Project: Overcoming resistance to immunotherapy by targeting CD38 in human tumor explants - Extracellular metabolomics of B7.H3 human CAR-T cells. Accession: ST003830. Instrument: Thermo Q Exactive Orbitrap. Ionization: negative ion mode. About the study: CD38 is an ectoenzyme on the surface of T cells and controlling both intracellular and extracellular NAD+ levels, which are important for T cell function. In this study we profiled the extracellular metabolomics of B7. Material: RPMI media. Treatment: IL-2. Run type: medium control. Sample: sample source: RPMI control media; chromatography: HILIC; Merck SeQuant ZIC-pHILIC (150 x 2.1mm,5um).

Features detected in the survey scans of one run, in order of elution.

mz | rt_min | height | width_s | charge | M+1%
135.022 | 8.59 | 8.5e5 | 11 | - | -
419.066 | 8.59 | 7.7e5 | 5 | - | -
414.085 | 8.59 | 7.5e5 | 5 | - | -
391.069 | 8.59 | 7.5e5 | 6 | - | -
343.051 | 8.59 | 5.2e5 | 9 | - | -
350.041 | 8.59 | 4.6e5 | 16 | - | -
289.036 | 8.59 | 4.4e5 | 7 | - | -
102.028 | 8.59 | 4.4e5 | 15 | - | -
83.762 | 8.59 | 2.7e5 | 9 | - | -
208.985 | 8.59 | 2.4e5 | 7 | - | -
363.037 | 8.61 | 1.9e6 | 7 | - | -
495.096 | 8.61 | 1.3e6 | 5 | - | -
315.092 | 8.61 | 1.3e6 | 7 | - | -
447.061 | 8.61 | 1.2e6 | 5 | - | -
531.136 | 8.61 | 8.8e5 | 5 | - | -
246.057 | 8.61 | 7.8e5 | 30 | - | -
247.062 | 8.61 | 5.5e5 | 7 | - | -
203.019 | 8.61 | 5.0e5 | 7 | - | -
368.124 | 8.61 | 4.0e5 | 5 | - | -
280.103 | 8.63 | 2.3e6 | 9 | - | -
259.045 | 8.63 | 1.6e6 | 10 | - | -
369.120 | 8.63 | 1.6e6 | 6 | - | -
493.100 | 8.63 | 1.4e6 | 5 | - | -
539.122 | 8.63 | 1.3e6 | 5 | - | -
245.043 | 8.63 | 1.3e6 | 7 | - | -
247.045 | 8.63 | 9.9e5 | 8 | - | -
228.993 | 8.63 | 9.8e5 | 9 | - | -
243.050 | 8.63 | 7.3e5 | 9 | - | -
136.877 | 8.63 | 7.2e5 | 6 | - | -
249.024 | 8.63 | 6.9e5 | 16 | - | -
538.125 | 8.63 | 6.2e5 | 5 | - | -
331.066 | 8.63 | 5.9e5 | 6 | - | -
138.875 | 8.63 | 5.8e5 | 9 | - | -
307.083 | 8.63 | 5.6e5 | 7 | - | -
361.057 | 8.63 | 5.5e5 | 8 | - | -
362.956 | 8.63 | 5.0e5 | 5 | - | -
369.084 | 8.63 | 3.6e5 | 5 | - | -
263.040 | 8.63 | 3.4e5 | 7 | - | -
262.056 | 8.64 | 2.1e6 | 7 | - | -
279.072 | 8.64 | 1.1e6 | 14 | - | -
